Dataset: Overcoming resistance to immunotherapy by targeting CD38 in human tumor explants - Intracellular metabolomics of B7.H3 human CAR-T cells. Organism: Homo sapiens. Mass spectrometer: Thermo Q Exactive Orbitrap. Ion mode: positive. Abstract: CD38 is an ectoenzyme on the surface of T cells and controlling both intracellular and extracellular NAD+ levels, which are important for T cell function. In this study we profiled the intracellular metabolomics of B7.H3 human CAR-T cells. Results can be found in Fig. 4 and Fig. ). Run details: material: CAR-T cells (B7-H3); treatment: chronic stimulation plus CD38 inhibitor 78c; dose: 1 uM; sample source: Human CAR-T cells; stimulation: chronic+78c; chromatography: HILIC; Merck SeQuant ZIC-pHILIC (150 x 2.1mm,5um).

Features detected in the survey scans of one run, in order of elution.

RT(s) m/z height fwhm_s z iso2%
237 271.093 4.8e5 21 - -
237 272.077 4.0e5 36 - -
237 272.125 3.8e5 21 - -
237 229.056 3.3e5 25 - -
237 375.143 2.6e5 13 - -
239 217.082 1.1e6 17 - -
239 747.610 2.5e5 19 - -
240 180.022 7.7e5 8 - -
241 175.083 7.6e5 13 - -
241 72.044 6.8e5 12 - -
241 295.033 4.8e5 29 - -
241 180.072 4.4e5 20 - -
241 243.062 4.3e5 24 - -
241 200.092 4.0e5 21 - -
241 394.146 2.5e5 13 - -
241 128.118 2.3e5 14 - -
242 226.119 1.3e6 30 - -
242 126.055 1.2e6 49 - -
242 180.151 8.9e5 6 - -
242 168.069 4.7e5 30 - -
242 384.142 2.6e5 77 - -
242 231.070 2.4e5 16 - -
243 444.143 1.9e6 20 1 -
243 103.087 1.7e6 8 - -
243 180.060 5.6e5 16 - -
243 154.050 5.0e5 17 - -
243 257.091 3.7e5 15 - -
243 115.050 2.4e5 23 - -
244 301.041 8.7e5 34 - -
244 180.113 6.9e5 10 - -
244 285.060 3.3e5 17 - -
244 251.064 2.9e5 19 - -
244 103.039 2.9e5 30 - -
244 300.278 2.5e5 8 - -
244 203.220 2.2e5 112 - -
246 72.044 6.5e5 7 - -
246 258.074 5.1e5 31 - -
246 212.056 3.4e5 20 - -
246 317.015 2.2e5 21 - -
246 479.021 2.2e5 28 - -
247 230.066 2.1e6 16 - -
247 74.060 2.1e6 15 - -
247 391.175 4.8e5 30 - -
247 471.127 3.3e5 28 - -
247 470.130 2.3e5 22 - -
247 171.041 2.2e5 19 - -
248 179.093 2.1e6 5 - -
248 193.109 2.0e6 6 - -
248 206.104 1.9e6 6 - -
248 163.098 1.9e6 7 - -
248 169.109 1.8e6 6 - -
248 123.067 1.7e6 7 - -
248 155.093 1.7e6 6 - -
248 145.097 1.7e6 7 - -
248 126.066 1.7e6 5 - -
248 152.082 1.6e6 5 - -
248 175.098 1.6e6 6 - -
248 170.093 1.6e6 5 - -
248 126.103 1.6e6 5 - -
248 149.083 1.5e6 7 - -
248 181.108 1.5e6 5 - -
248 202.109 1.5e6 6 - -
248 102.066 1.4e6 7 - -
248 217.120 1.4e6 5 - -
248 167.093 1.4e6 5 - -
248 208.120 1.4e6 6 - -
248 115.087 1.4e6 5 - -
248 194.104 1.3e6 7 - -
248 139.098 1.3e6 5 - -
248 144.113 1.3e6 5 - -
248 156.077 1.3e6 5 - -
248 168.113 1.3e6 5 - -
248 192.087 1.2e6 5 - -
248 141.077 1.1e6 6 - -
248 165.077 1.1e6 5 - -
248 111.092 1.1e6 12 - -
248 165.114 1.1e6 5 - -
248 191.093 1.1e6 6 - -
248 150.103 1.1e6 5 - -
248 164.094 1.0e6 6 - -
248 148.087 1.0e6 8 - -
248 142.098 9.9e5 5 - -
248 209.103 9.8e5 6 - -
248 218.104 9.7e5 9 - -
248 177.114 9.7e5 5 - -
248 138.103 9.5e5 5 - -
248 205.109 9.4e5 6 - -
248 161.082 9.2e5 8 - -
248 232.119 9.2e5 6 - -
248 128.082 9.0e5 6 - -
248 197.104 8.9e5 8 - -
248 117.066 8.8e5 7 - -
248 131.082 8.4e5 8 - -
248 245.114 8.4e5 5 - -
248 151.087 8.3e5 23 - -
248 195.124 8.3e5 7 - -
248 204.125 8.3e5 7 - -
248 116.082 8.2e5 8 - -
248 234.135 8.2e5 5 - -
248 178.109 8.0e5 5 - -
248 216.125 7.9e5 7 - -
248 195.088 7.9e5 7 - -
248 178.098 7.8e5 7 - -
248 183.125 7.8e5 8 - -
248 247.130 7.6e5 7 - -
248 189.114 7.2e5 6 - -
248 246.135 7.2e5 6 - -
248 223.119 6.8e5 8 - -
248 156.114 6.8e5 9 - -
248 153.114 6.4e5 8 - -
248 142.061 6.4e5 8 - -
248 319.114 6.3e5 20 - -
248 172.109 5.9e5 7 - -
248 263.124 5.8e5 10 - -
248 211.072 5.7e5 28 - -
248 243.135 5.7e5 8 - -
248 134.072 5.6e5 6 - -
248 114.055 5.4e5 15 - -
248 286.141 5.3e5 5 - -
248 173.083 5.1e5 7 - -
248 208.108 5.1e5 12 - -
248 443.146 5.1e5 17 - -
248 183.088 4.5e5 10 - -
248 241.119 4.3e5 8 - -
248 219.124 4.2e5 12 - -
248 214.109 4.2e5 13 - -
248 113.082 4.2e5 7 - -
248 207.087 3.8e5 24 - -
248 260.077 3.7e5 27 - -
248 89.071 3.7e5 7 - -
248 254.064 3.7e5 12 - -
248 152.093 3.5e5 13 - -
248 162.103 3.0e5 32 - -
248 198.124 2.6e5 9 - -
248 100.051 2.6e5 28 - -
248 267.098 2.5e5 19 - -
248 383.218 2.4e5 27 - -
248 168.089 2.3e5 8 - -
249 367.152 1.6e6 22 - -
249 75.055 2.5e5 22 - -
250 180.098 1.4e6 35 - -
250 205.087 7.0e5 30 - -
250 362.038 5.0e5 23 - -
250 366.156 4.1e5 29 - -
250 473.113 2.9e5 15 - -
250 286.057 2.2e5 35 - -
251 140.107 7.3e5 17 - -
251 180.067 7.1e5 25 - -
251 88.039 4.4e5 32 - -
251 180.107 4.2e5 20 - -
251 467.109 2.6e5 12 - -
251 220.183 2.5e5 27 - -
252 206.083 2.0e6 34 - -
252 283.064 1.3e6 32 - -
252 136.062 1.3e6 5 - -
252 202.069 9.4e5 29 - -
252 241.082 3.6e5 49 - -
252 142.087 2.6e5 62 - -
254 472.110 1.4e6 14 - -
254 367.140 1.3e6 14 - -
254 180.023 1.1e6 20 - -
254 445.127 7.5e5 13 - -
254 180.100 7.2e5 36 - -
254 490.121 7.0e5 10 - -
254 147.088 4.5e5 14 - -
254 275.088 3.4e5 20 - -
254 489.124 3.2e5 9 - -
254 257.091 3.1e5 9 - -
254 380.049 3.1e5 13 - -
254 224.094 3.1e5 16 - -
254 285.064 3.0e5 29 - -
254 203.220 2.6e5 133 - -
254 550.088 2.6e5 10 - -
254 327.119 2.2e5 56 - -
255 302.071 2.0e6 15 - -
255 386.147 1.3e6 10 1 -
255 471.113 6.8e5 13 - -
255 548.200 4.3e5 9 - -
255 217.105 3.4e5 15 - -
255 341.098 3.4e5 28 - -
255 660.159 2.9e5 10 - -
255 161.056 2.3e5 19 - -
255 652.173 2.1e5 8 - -
256 85.076 1.0e6 8 - -
256 301.075 5.1e5 10 - -
256 271.113 3.6e5 22 - -
256 385.150 3.0e5 12 - -
256 391.102 2.8e5 9 - -
256 351.110 2.6e5 9 - -
256 556.186 2.3e5 7 - -
257 203.053 1.1e6 15 - -
257 307.027 1.1e6 10 - -
257 180.150 9.0e5 17 - -
257 180.061 5.3e5 21 - -
257 183.095 4.3e5 32 - -
257 306.030 2.3e5 15 - -
258 180.102 5.3e5 32 - -
258 146.045 3.7e5 13 - -
259 180.115 6.7e5 9 - -
259 128.144 3.5e5 191 - -
